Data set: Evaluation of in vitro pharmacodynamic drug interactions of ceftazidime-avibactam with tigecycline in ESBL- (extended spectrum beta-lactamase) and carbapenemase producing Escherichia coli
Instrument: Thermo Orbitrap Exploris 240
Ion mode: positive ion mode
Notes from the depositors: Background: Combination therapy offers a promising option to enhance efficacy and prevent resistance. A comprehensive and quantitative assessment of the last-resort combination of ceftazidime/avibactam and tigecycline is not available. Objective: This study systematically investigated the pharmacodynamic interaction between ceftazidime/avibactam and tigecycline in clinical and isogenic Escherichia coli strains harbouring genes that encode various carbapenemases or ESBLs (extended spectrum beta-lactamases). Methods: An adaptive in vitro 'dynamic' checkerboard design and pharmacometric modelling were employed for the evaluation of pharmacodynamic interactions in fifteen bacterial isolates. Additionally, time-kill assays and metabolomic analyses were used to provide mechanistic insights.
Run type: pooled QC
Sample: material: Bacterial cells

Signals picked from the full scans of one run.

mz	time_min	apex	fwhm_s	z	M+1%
362.2067	1.57	6.7e5	7	-	-
163.1228	1.58	1.4e6	11	-	-
178.1337	1.60	1.2e6	4	-	-
373.1967	1.60	9.8e5	6	-	-
243.1490	1.61	2.0e6	6	1	16
106.0497	1.61	1.2e6	25	-	-
171.1127	1.61	9.6e5	5	-	-
86.0599	1.61	8.2e5	6	-	-
280.1654	1.63	1.7e6	6	1	18
381.1629	1.63	1.6e6	4	-	-
170.1174	1.63	1.3e6	6	-	-
686.3956	1.63	6.5e5	7	-	-
603.3592	1.64	2.6e6	4	1	33
397.1370	1.64	1.0e6	4	-	-
341.1705	1.64	8.4e5	5	-	-
257.1494	1.66	5.4e6	6	1	13
271.1650	1.66	4.3e6	6	-	-
243.1701	1.66	2.7e6	6	-	-
329.2068	1.66	2.3e6	5	-	-
358.2334	1.66	2.3e6	5	-	-
501.3278	1.66	1.7e6	4	-	-
359.2173	1.66	1.5e6	5	-	-
279.1323	1.66	1.2e6	6	-	-
589.3792	1.66	1.0e6	6	-	-
169.0970	1.66	9.5e5	7	-	-
140.0704	1.66	6.8e5	4	-	-
552.3386	1.67	6.5e6	3	-	-
344.2177	1.67	5.2e6	4	1	23
315.1911	1.67	4.6e6	4	-	-
345.2018	1.67	3.9e6	4	-	-
414.2597	1.67	3.0e6	4	-	-
416.2388	1.67	2.5e6	5	-	-
402.2233	1.67	2.4e6	6	-	-
305.1489	1.67	2.2e6	3	-	-
420.2490	1.67	2.0e6	4	-	-
363.1911	1.67	1.9e6	4	-	-
411.2599	1.67	1.9e6	5	-	-
349.1754	1.67	1.8e6	3	-	-
402.2386	1.67	1.7e6	3	-	-
214.1072	1.67	1.2e6	3	-	-
228.1229	1.67	1.2e6	3	-	-
285.1806	1.67	1.1e6	5	-	-
442.2543	1.67	1.1e6	4	-	-
354.2020	1.67	9.8e5	4	-	-
386.2073	1.67	9.5e5	6	-	-
456.2701	1.67	9.2e5	3	-	-
425.2758	1.67	9.2e5	5	-	-
327.1911	1.67	8.3e5	6	-	-
430.2543	1.67	8.3e5	5	-	-
398.2282	1.67	7.5e5	4	-	-
501.2916	1.67	7.4e5	5	-	-
197.1283	1.69	7.1e6	4	1	10
215.1388	1.69	6.8e6	7	1	17
166.0861	1.69	6.8e6	81	-	-
324.1916	1.69	6.5e6	4	-	-
291.1335	1.69	6.2e6	4	-	-
247.1109	1.69	6.0e6	4	-	-
334.1759	1.69	5.6e6	6	-	-
225.1232	1.69	5.6e6	4	-	-
390.2021	1.69	4.7e6	3	-	-
355.1650	1.69	4.7e6	4	-	-
328.1864	1.69	4.6e6	6	1	23
485.2597	1.69	4.5e6	4	-	-
261.0902	1.69	4.5e6	4	-	-
211.1076	1.69	3.8e6	5	-	-
343.1862	1.69	3.7e6	4	-	-
669.3811	1.69	3.5e6	3	-	-
484.2649	1.69	3.3e6	3	-	-
301.1755	1.69	2.9e6	3	-	-
457.2653	1.69	2.8e6	3	-	-
370.1970	1.69	2.8e6	3	-	-
338.2070	1.69	2.7e6	4	-	-
377.1702	1.69	2.3e6	4	-	-
326.1708	1.69	2.3e6	4	-	-
242.1498	1.69	2.3e6	3	-	-
312.1915	1.69	2.2e6	4	-	-
378.1479	1.69	2.0e6	4	-	-
365.1702	1.69	2.0e6	4	-	-
208.0966	1.69	2.0e6	4	-	-
699.4641	1.69	2.0e6	5	-	-
293.1487	1.69	1.9e6	8	-	-
404.2178	1.69	1.9e6	3	-	-
137.1071	1.69	1.8e6	9	-	-
288.1915	1.69	1.8e6	6	-	-
364.1841	1.69	1.8e6	5	-	-
602.2844	1.69	1.8e6	3	-	-
570.3126	1.69	1.8e6	4	-	-
123.0551	1.69	1.8e6	5	-	-
400.2438	1.69	1.8e6	4	-	-
424.2438	1.69	1.7e6	4	-	-
372.2126	1.69	1.7e6	5	-	-
337.1755	1.69	1.7e6	6	-	-
329.1704	1.69	1.7e6	17	-	-
570.3490	1.69	1.7e6	6	-	-
408.2125	1.69	1.7e6	7	-	-
371.2286	1.69	1.7e6	4	-	-
313.1755	1.69	1.6e6	4	-	-
596.3647	1.69	1.6e6	3	-	-
468.2338	1.69	1.6e6	4	-	-
347.1960	1.69	1.5e6	3	-	-
346.1756	1.69	1.5e6	4	-	-
215.1177	1.69	1.5e6	5	-	-
556.3331	1.69	1.5e6	3	-	-
296.1967	1.69	1.5e6	3	-	-
287.1600	1.69	1.4e6	6	-	-
343.1991	1.69	1.4e6	3	-	-
172.0967	1.69	1.3e6	5	-	-
385.2441	1.69	1.3e6	4	-	-
157.0969	1.69	1.2e6	4	-	-
657.4173	1.69	1.2e6	4	-	-
372.1916	1.69	1.2e6	3	-	-
496.2760	1.69	1.2e6	3	-	-
273.1269	1.69	1.1e6	6	-	-
323.1599	1.69	1.0e6	5	-	-
325.1755	1.69	1.0e6	4	-	-
365.2068	1.69	9.8e5	4	-	-
380.1579	1.69	9.4e5	5	-	-
394.1754	1.69	9.1e5	5	-	-
311.1387	1.69	8.8e5	4	-	-
256.1654	1.69	8.7e5	8	-	-
418.1980	1.69	8.0e5	4	-	-
322.1762	1.69	7.9e5	3	-	-
254.1498	1.69	7.4e5	23	-	-
464.2385	1.69	7.2e5	4	-	-
478.2542	1.69	7.1e5	7	-	-
399.2235	1.69	6.6e5	4	-	-
299.1598	1.69	6.6e5	4	-	-
420.2127	1.69	6.4e5	5	-	-
182.0810	1.69	6.4e5	19	-	-
129.1020	1.69	6.2e5	11	-	-
378.2005	1.69	6.2e5	8	-	-
397.2441	1.69	6.0e5	6	-	-
305.1702	1.69	6.0e5	3	-	-
240.1341	1.69	6.0e5	8	-	-
634.3799	1.69	5.8e5	8	-	-
303.1911	1.69	5.7e5	7	-	-
84.0429	1.69	5.7e5	5	-	-
450.2233	1.69	5.6e5	5	-	-
412.2228	1.70	7.4e6	4	1	31
620.3646	1.70	4.4e6	4	1	35
295.1108	1.70	4.3e6	4	-	-
201.1232	1.70	2.8e6	6	-	-
183.1126	1.70	2.6e6	4	-	-
600.3959	1.70	2.5e6	5	1	24
669.4173	1.70	2.5e6	4	1	28
443.3226	1.70	2.5e6	4	-	-
572.3647	1.70	2.5e6	6	1	31
683.4325	1.70	2.3e6	4	1	43
552.3748	1.70	2.0e6	5	1	29
189.1021	1.70	1.9e6	5	-	-
455.3224	1.70	1.9e6	4	-	-
228.1340	1.70	1.8e6	6	-	-
685.4489	1.70	1.8e6	4	-	-
60.0443	1.70	1.7e6	17	-	-
782.5009	1.70	1.6e6	4	-	-
200.1109	1.70	1.2e6	8	-	-
568.2971	1.70	1.1e6	4	-	-
187.1075	1.70	1.1e6	8	-	-
618.3515	1.70	1.1e6	5	-	-
592.3446	1.70	9.7e5	4	-	-
443.2496	1.70	8.4e5	33	-	-
323.1962	1.70	7.4e5	4	-	-
233.0953	1.70	7.3e5	6	-	-
489.2736	1.72	7.0e6	4	1	22
210.1348	1.72	6.4e6	4	-	-
229.1181	1.72	2.6e6	12	-	-
126.0548	1.72	1.9e6	6	-	-
482.2970	1.72	1.7e6	4	-	-
452.2768	1.72	9.3e5	4	-	-
150.0912	1.72	8.2e5	4	-	-
423.2599	1.72	6.4e5	21	-	-
185.0919	1.74	6.1e6	5	-	-
227.1025	1.74	4.9e6	7	1	16
443.3133	1.74	2.7e6	15	-	-
784.5533	1.74	1.6e6	18	1	53
171.1490	1.74	1.3e6	35	-	-
169.1334	1.74	1.1e6	6	-	-
303.1546	1.74	1.1e6	3	-	-
406.1970	1.75	4.7e6	7	1	27
382.1395	1.75	4.0e6	5	1	24
209.0919	1.75	3.2e6	6	-	-
195.1126	1.75	1.6e6	42	-	-
364.1289	1.75	1.1e6	4	-	-
650.3751	1.75	9.6e5	6	-	-
245.1282	1.75	8.7e5	33	-	-
626.3176	1.75	7.9e5	4	1	44
881.6054	1.77	1.3e6	7	1	51
754.5057	1.77	5.7e5	12	1	49
220.1177	1.78	1.1e6	8	-	-
129.0657	1.78	9.9e5	5	-	-
369.1653	1.78	9.7e5	21	-	-
351.1547	1.78	9.6e5	5	-	-
573.3486	1.78	6.8e5	13	-	-
156.1129	1.78	6.7e5	5	-	-
385.1966	1.80	6.0e6	16	1	18
768.5215	1.80	2.2e6	13	1	40
560.4010	1.80	1.5e6	12	-	-
459.2598	1.80	1.4e6	26	-	-
245.1774	1.80	1.2e6	30	-	-
756.5220	1.80	9.4e5	14	-	-
224.1757	1.80	8.0e5	6	-	-
268.1290	1.80	5.9e5	17	-	-
330.2293	1.80	5.9e5	17	-	-
644.4411	1.80	5.6e5	13	-	-
629.3742	1.81	1.2e6	8	1	30
175.1075	1.81	1.1e6	11	-	-
176.0916	1.81	1.0e6	5	-	-
245.1959	1.81	1.0e6	12	-	-
516.3387	1.81	9.0e5	11	-	-
158.0810	1.81	8.4e5	6	-	-
483.2599	1.81	6.9e5	7	-	-
360.1585	1.83	5.1e6	8	1	20
272.1602	1.83	3.0e6	14	1	16
227.0814	1.83	2.6e6	6	-	-
604.3364	1.83	2.0e6	8	1	25
539.3181	1.83	7.9e5	27	-	-
510.3280	1.84	1.8e6	23	-	-
179.1177	1.84	1.4e6	7	-	-
602.2845	1.84	1.1e6	9	1	28
144.0653	1.84	8.1e5	20	-	-
218.1021	1.84	6.9e5	13	-	-
71.0854	1.84	6.1e5	5	-	-
489.2735	1.86	1.8e6	6	-	-
122.0729	1.86	1.4e6	5	-	-
167.1177	1.86	1.2e6	9	-	-
192.1018	1.86	1.2e6	8	-	-
419.1811	1.86	1.0e6	8	-	-
475.2580	1.86	7.6e5	4	-	-
137.1071	1.87	2.3e6	7	-	-
463.2887	1.87	2.1e6	16	1	28
643.4379	1.87	1.4e6	13	-	-
76.0391	1.87	1.0e6	60	-	-
655.4377	1.87	9.5e5	14	-	-
317.2260	1.89	3.2e6	42	-	-
473.2753	1.89	2.6e6	12	1	37
101.1072	1.89	2.2e6	6	-	-
149.1071	1.89	1.5e6	7	-	-
479.2626	1.89	1.2e6	15	1	32
245.1923	1.89	1.1e6	18	-	-
155.1177	1.89	5.6e5	12	-	-
267.1703	1.89	5.6e5	7	-	-
323.1387	1.91	2.1e6	6	1	19
317.1339	1.91	1.9e6	17	-	-
195.0763	1.91	1.9e6	6	-	-
487.3121	1.91	1.4e6	12	-	-
212.1028	1.91	1.4e6	6	-	-
399.2598	1.91	1.2e6	23	1	23
400.2551	1.91	1.1e6	8	-	-
691.4493	1.91	9.0e5	8	1	44
320.1237	1.92	5.6e6	8	1	18
122.0962	1.92	5.2e6	5	1	7
105.0697	1.92	4.8e6	5	-	-
199.1439	1.92	3.1e6	66	1	13
302.1132	1.92	2.0e6	7	1	14
341.1896	1.92	8.9e5	17	-	-
564.3018	1.92	8.5e5	5	-	-
568.3331	1.92	5.8e5	13	-	-
245.1494	1.94	5.7e6	15	1	15
507.2420	1.94	8.4e5	10	-	-
492.2895	1.94	8.3e5	25	-	-
227.1025	1.95	3.8e6	8	1	12
782.5371	1.95	1.9e6	19	1	42
582.3123	1.95	1.3e6	10	1	31
473.2965	1.95	1.2e6	16	1	23
378.2383	1.95	9.6e5	10	-	-
558.3488	1.95	6.5e5	12	-	-
198.1317	1.95	6.4e5	13	-	-
399.1914	1.95	6.1e5	6	-	-
584.3645	1.97	4.9e6	8	1	29
340.1864	1.97	4.3e6	17	-	-
590.3296	1.97	1.1e6	12	1	42
681.4168	1.97	1.0e6	8	1	45
305.1704	1.97	8.5e5	14	-	-
201.1596	1.97	8.1e5	8	-	-
175.0864	1.97	7.0e5	6	-	-
87.0996	1.97	5.7e5	18	-	-
251.1578	1.98	1.2e6	39	-	-
519.2443	1.98	6.3e5	11	-	-
120.0806	2.00	1.9e6	13	-	-
470.2968	2.00	1.0e6	45	1	30
231.1616	2.00	7.9e5	5	-	-
251.1567	2.00	7.8e5	16	-	-
471.2445	2.02	2.4e6	32	-	-
251.1413	2.02	1.1e6	19	-	-
216.1422	2.02	8.4e5	21	-	-
321.1113	2.02	7.2e5	5	-	-
587.3840	2.03	9.3e5	7	-	-
97.0759	2.03	9.1e5	7	-	-
113.1072	2.03	7.3e5	8	-	-
659.4693	2.05	4.3e6	13	1	40
440.1812	2.05	1.7e6	9	1	22
719.4692	2.05	1.5e6	7	1	39
298.1757	2.05	1.2e6	9	-	-
226.1185	2.05	9.7e5	7	-	-
371.2073	2.05	9.0e5	9	-	-
339.1661	2.05	8.5e5	9	-	-
390.1767	2.05	6.9e5	7	-	-
479.2971	2.05	6.6e5	21	-	-
671.4694	2.06	4.3e6	14	1	36
589.4359	2.06	1.8e6	12	1	19
314.1709	2.06	1.4e6	8	-	-
273.1266	2.06	1.4e6	9	-	-
302.2071	2.06	7.4e5	47	-	-
679.4372	2.06	6.3e5	15	-	-
87.0995	2.06	6.0e5	7	-	-
326.2434	2.08	7.7e5	9	1	28
606.3864	2.08	7.4e5	14	1	36
344.2323	2.08	5.8e5	7	-	-
594.3965	2.09	7.4e6	10	1	33
199.1803	2.09	7.2e6	11	1	14
709.4824	2.09	3.6e6	7	1	35
165.1021	2.09	1.5e6	11	-	-
76.3894	2.09	6.0e5	6	-	-
303.1547	2.09	5.7e5	16	-	-
588.4323	2.11	5.2e6	10	-	-
574.4170	2.11	4.9e6	10	1	31
366.2359	2.11	4.0e6	12	1	23
293.1129	2.11	3.2e6	6	1	13
382.2099	2.11	3.0e6	9	1	15
86.0948	2.11	3.0e6	11	-	-
345.2512	2.11	3.0e6	8	-	-
130.0861	2.11	1.3e6	21	-	-
374.2283	2.11	1.1e6	49	-	-
725.4563	2.11	9.1e5	6	-	-
86.0641	2.11	6.8e5	8	-	-
675.4639	2.11	6.7e5	10	-	-
346.1429	2.11	6.4e5	15	-	-
185.1647	2.12	3.5e6	11	1	8
170.0810	2.12	1.5e6	9	-	-
342.2229	2.12	1.5e6	12	-	-
707.4666	2.12	1.5e6	8	1	38
269.1857	2.12	9.5e5	7	-	-
212.1028	2.14	1.3e6	6	-	-
228.4162	2.14	8.3e5	12	-	-
337.1949	2.14	6.6e5	36	-	-
365.2065	2.14	5.9e5	20	-	-
419.1809	2.15	1.5e6	10	1	29
622.4164	2.15	1.5e6	15	1	41
231.1623	2.15	1.2e6	14	-	-
247.1109	2.15	8.5e5	14	-	-
393.1847	2.15	7.4e5	12	-	-
342.2182	2.15	6.7e5	10	-	-
231.1583	2.15	6.1e5	17	-	-
132.1017	2.17	6.8e6	5	-	-
380.1943	2.17	1.2e6	12	1	21
369.2130	2.17	1.0e6	16	-	-
553.2972	2.17	5.9e5	12	-	-
211.1439	2.19	2.6e6	43	1	14
277.1217	2.19	1.3e6	12	-	-
231.1760	2.19	1.1e6	22	-	-
85.5602	2.19	5.7e5	11	-	-
352.1321	2.19	5.6e5	12	-	-
72.0806	2.20	4.5e6	39	1	5
392.1813	2.20	3.4e6	13	-	-
343.2356	2.20	2.9e6	10	-	-
70.0639	2.20	2.8e6	13	-	-
102.1024	2.20	1.4e6	6	-	-
74.0599	2.20	1.1e6	221	-	-
705.4514	2.20	6.8e5	11	-	-
70.0650	2.22	4.5e6	99	-	-
118.0861	2.22	3.7e6	143	-	-
669.4535	2.22	3.7e6	12	1	38
90.0548	2.22	3.3e6	96	-	-
120.0653	2.22	3.3e6	193	-	-
130.0497	2.22	2.0e6	164	-	-
364.2201	2.22	1.6e6	13	-	-
592.3809	2.22	1.5e6	11	1	43
228.4183	2.22	7.8e5	19	-	-
673.4482	2.22	6.2e5	9	-	-
408.2490	2.23	2.5e6	9	1	21
306.1444	2.23	2.2e6	10	-	-
342.2250	2.23	2.2e6	11	-	-
570.3852	2.23	1.9e6	8	1	29
456.2337	2.23	1.5e6	9	1	19
183.1490	2.23	1.4e6	14	-	-
647.3752	2.23	7.1e5	7	-	-
196.1443	2.23	7.0e5	9	-	-
342.2562	2.23	6.1e5	11	-	-
251.1384	2.23	6.0e5	29	-	-
289.1543	2.25	4.9e6	7	-	-
657.4535	2.25	3.7e6	11	1	33
120.0807	2.25	3.7e6	12	1	10
601.3434	2.25	1.6e6	20	-	-
231.1623	2.25	1.5e6	25	-	-
271.1650	2.25	1.4e6	11	-	-
649.3432	2.25	1.4e6	9	1	42
251.1413	2.25	1.1e6	6	-	-
712.4113	2.25	6.8e5	9	1	45
342.2273	2.26	1.5e6	8	-	-
215.1025	2.26	1.3e6	14	-	-
280.1674	2.26	1.1e6	5	-	-
233.1741	2.26	8.4e5	31	-	-
123.0915	2.26	8.1e5	14	-	-
303.1699	2.26	6.9e5	7	-	-
557.3328	2.26	6.5e5	7	-	-
780.5217	2.26	6.4e5	14	1	65
146.0922	2.26	6.0e5	4	-	-
670.3440	2.26	5.7e5	9	-	-
219.0796	2.28	1.5e6	8	-	-
279.1623	2.28	1.1e6	7	-	-
